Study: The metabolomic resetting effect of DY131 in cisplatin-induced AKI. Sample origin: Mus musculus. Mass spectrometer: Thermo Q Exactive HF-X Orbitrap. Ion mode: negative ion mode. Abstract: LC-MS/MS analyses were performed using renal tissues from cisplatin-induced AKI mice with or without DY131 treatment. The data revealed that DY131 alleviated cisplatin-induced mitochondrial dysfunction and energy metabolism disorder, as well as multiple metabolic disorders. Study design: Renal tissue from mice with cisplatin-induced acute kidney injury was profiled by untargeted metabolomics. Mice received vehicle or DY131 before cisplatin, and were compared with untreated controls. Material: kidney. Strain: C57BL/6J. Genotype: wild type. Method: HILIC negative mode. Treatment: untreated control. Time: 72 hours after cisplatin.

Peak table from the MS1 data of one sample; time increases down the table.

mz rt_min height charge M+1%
845.610 2.37 2.1e5 - -
714.506 2.37 1.5e5 - -
191.979 2.37 7.4e4 - -
187.097 2.37 6.9e4 - -
78.918 2.37 3.3e4 - -
158.910 2.37 2.6e4 - -
372.042 2.38 2.0e5 - -
93.008 2.38 4.9e4 - -
517.257 2.38 2.2e4 - -
742.538 2.40 1.6e5 1 49
791.565 2.40 5.8e4 - -
199.169 2.40 4.0e4 - -
248.949 2.40 3.9e4 - -
778.596 2.40 3.5e4 - -
123.978 2.41 4.5e4 - -
189.003 2.41 3.7e4 - -
472.852 2.43 1.1e5 - -
156.000 2.43 7.6e4 - -
210.043 2.43 7.1e4 - -
804.611 2.43 6.3e4 - -
215.001 2.43 4.8e4 - -
275.960 2.43 4.2e4 - -
227.201 2.43 2.9e4 - -
124.970 2.45 7.8e4 - -
138.969 2.45 6.3e4 - -
852.603 2.45 5.1e4 - -
144.065 2.45 4.1e4 - -
106.040 2.46 1.5e5 - -
130.013 2.46 8.3e4 - -
474.850 2.46 5.6e4 - -
605.405 2.48 1.1e5 1 44
153.029 2.48 3.5e4 - -
193.008 2.48 2.4e4 - -
182.012 2.49 1.9e5 - -
715.511 2.49 6.5e4 - -
324.077 2.49 4.9e4 - -
144.029 2.49 4.6e4 - -
470.854 2.51 1.5e5 - -
468.859 2.51 7.6e4 - -
118.040 2.51 5.5e4 - -
331.103 2.52 1.0e5 - -
716.522 2.52 5.9e4 - -
718.538 2.52 4.8e4 - -
186.076 2.52 2.4e4 - -
202.071 2.54 1.3e5 - -
169.016 2.54 8.3e4 - -
283.083 2.54 7.9e4 - -
139.937 2.54 7.2e4 - -
391.125 2.54 6.7e4 - -
254.015 2.54 6.3e4 - -
110.024 2.54 5.0e4 - -
284.267 2.54 2.7e4 - -
145.024 2.55 2.2e5 - -
124.015 2.55 1.0e5 - -
139.039 2.55 7.9e4 - -
253.031 2.55 4.8e4 - -
747.981 2.55 3.3e4 - -
257.077 2.57 2.4e5 - -
164.020 2.57 1.7e5 - -
156.990 2.57 1.5e5 - -
285.055 2.57 6.6e4 - -
213.016 2.57 5.6e4 - -
337.069 2.57 5.3e4 - -
92.024 2.57 4.2e4 - -
194.081 2.57 2.8e4 - -
165.004 2.58 2.5e5 - -
88.003 2.58 2.0e5 - -
251.078 2.58 1.5e5 - -
483.273 2.58 7.7e4 - -
226.996 2.58 7.5e4 - -
147.065 2.60 1.9e5 - -
154.025 2.60 1.9e5 - -
202.089 2.60 1.2e5 - -
765.503 2.61 2.5e5 - -
185.021 2.61 2.1e5 - -
323.088 2.61 1.4e5 - -
84.008 2.61 1.2e5 - -
234.061 2.61 7.9e4 - -
168.032 2.61 7.3e4 - -
130.086 2.61 7.2e4 - -
724.484 2.61 7.1e4 - -
737.477 2.61 6.8e4 - -
239.077 2.61 6.5e4 - -
157.991 2.61 5.6e4 - -
734.475 2.61 4.7e4 - -
232.028 2.61 3.8e4 - -
783.517 2.63 2.4e5 1 62
71.013 2.63 2.1e5 - -
807.516 2.63 7.8e4 - -
172.024 2.63 5.4e4 - -
265.074 2.63 4.3e4 - -
142.050 2.64 6.8e4 - -
218.006 2.64 6.3e4 - -
249.153 2.64 3.1e4 - -
557.288 2.66 1.9e5 - -
259.093 2.66 4.4e4 - -
165.054 2.67 2.0e5 - -
128.016 2.67 1.9e5 - -
207.050 2.67 7.8e4 - -
755.487 2.67 7.5e4 - -
162.040 2.67 6.7e4 - -
72.008 2.67 5.2e4 - -
271.075 2.69 7.5e4 - -
144.066 2.69 5.2e4 - -
221.154 2.69 3.9e4 - -
872.582 2.70 2.3e5 - -
112.050 2.70 2.2e5 - -
912.576 2.70 1.7e5 1 71
91.029 2.70 1.3e5 - -
236.041 2.70 8.5e4 - -
531.271 2.72 1.8e5 - -
226.144 2.72 1.6e5 - -
250.144 2.72 9.7e4 - -
240.160 2.72 9.1e4 - -
143.107 2.72 8.8e4 - -
228.160 2.72 7.0e4 - -
144.029 2.72 3.9e4 - -
760.527 2.73 2.0e5 - -
93.033 2.73 9.5e4 - -
156.065 2.73 4.9e4 - -
200.128 2.73 4.5e4 - -
179.996 2.73 4.0e4 - -
187.087 2.75 2.0e5 - -
533.288 2.75 7.8e4 - -
736.529 2.75 7.5e4 - -
252.160 2.75 6.1e4 - -
137.034 2.76 1.9e5 - -
210.112 2.76 1.3e5 - -
212.128 2.76 1.0e5 - -
810.506 2.76 5.6e4 - -
182.092 2.76 5.2e4 - -
246.117 2.76 5.0e4 - -
508.275 2.78 1.2e5 - -
277.957 2.78 4.8e4 - -
275.959 2.78 4.1e4 - -
826.594 2.79 2.3e5 1 52
720.497 2.79 1.6e5 - -
836.581 2.79 1.6e5 - -
154.036 2.79 9.4e4 - -
207.024 2.79 5.7e4 - -
479.278 2.79 4.6e4 - -
185.081 2.79 4.4e4 - -
505.256 2.79 4.4e4 - -
245.093 2.81 1.6e5 - -
162.040 2.81 4.7e4 - -
453.176 2.81 3.1e4 - -
157.122 2.82 1.8e5 - -
300.920 2.82 1.1e5 - -
224.129 2.82 5.7e4 - -
225.149 2.82 4.7e4 - -
251.115 2.82 4.5e4 - -
233.154 2.82 3.1e4 - -
302.917 2.84 1.1e5 - -
206.154 2.84 5.8e4 - -
698.510 2.85 1.5e5 - -
700.526 2.85 1.4e5 - -
179.093 2.85 1.3e5 - -
116.034 2.85 8.3e4 - -
127.014 2.85 5.6e4 - -
210.024 2.85 4.9e4 - -
804.611 2.87 2.4e5 1 47
802.595 2.87 2.2e5 1 40
308.186 2.87 5.5e4 - -
747.477 2.88 2.5e5 2 75
224.165 2.88 5.9e4 - -
1010.608 2.90 1.6e5 1 46
1006.576 2.90 1.1e5 - -
1008.589 2.90 9.3e4 - -
222.113 2.90 6.9e4 - -
114.018 2.91 1.9e5 - -
986.605 2.91 1.6e5 - -
718.538 2.93 1.7e5 - -
434.087 2.93 1.2e5 - -
415.092 2.93 1.0e5 - -
204.066 2.94 2.5e5 - -
378.117 2.94 2.4e5 - -
355.088 2.94 2.2e5 - -
242.021 2.94 1.9e5 - -
85.003 2.94 1.8e5 - -
748.986 2.94 1.7e5 2 47
100.003 2.94 1.4e5 - -
319.078 2.94 1.3e5 - -
735.477 2.94 1.2e5 - -
347.072 2.94 1.1e5 - -
420.053 2.94 8.8e4 - -
765.506 2.94 6.7e4 - -
286.068 2.94 6.1e4 - -
108.044 2.96 2.3e5 - -
555.273 2.96 2.3e5 - -
333.094 2.96 2.0e5 - -
130.086 2.96 1.6e5 - -
736.986 2.96 1.6e5 2 94
465.098 2.96 1.4e5 - -
191.978 2.96 9.6e4 - -
126.030 2.96 7.4e4 - -
107.035 2.96 6.9e4 - -
235.973 2.96 4.6e4 - -
509.113 2.97 1.8e5 - -
128.034 2.97 1.5e5 - -
161.045 2.97 1.2e5 - -
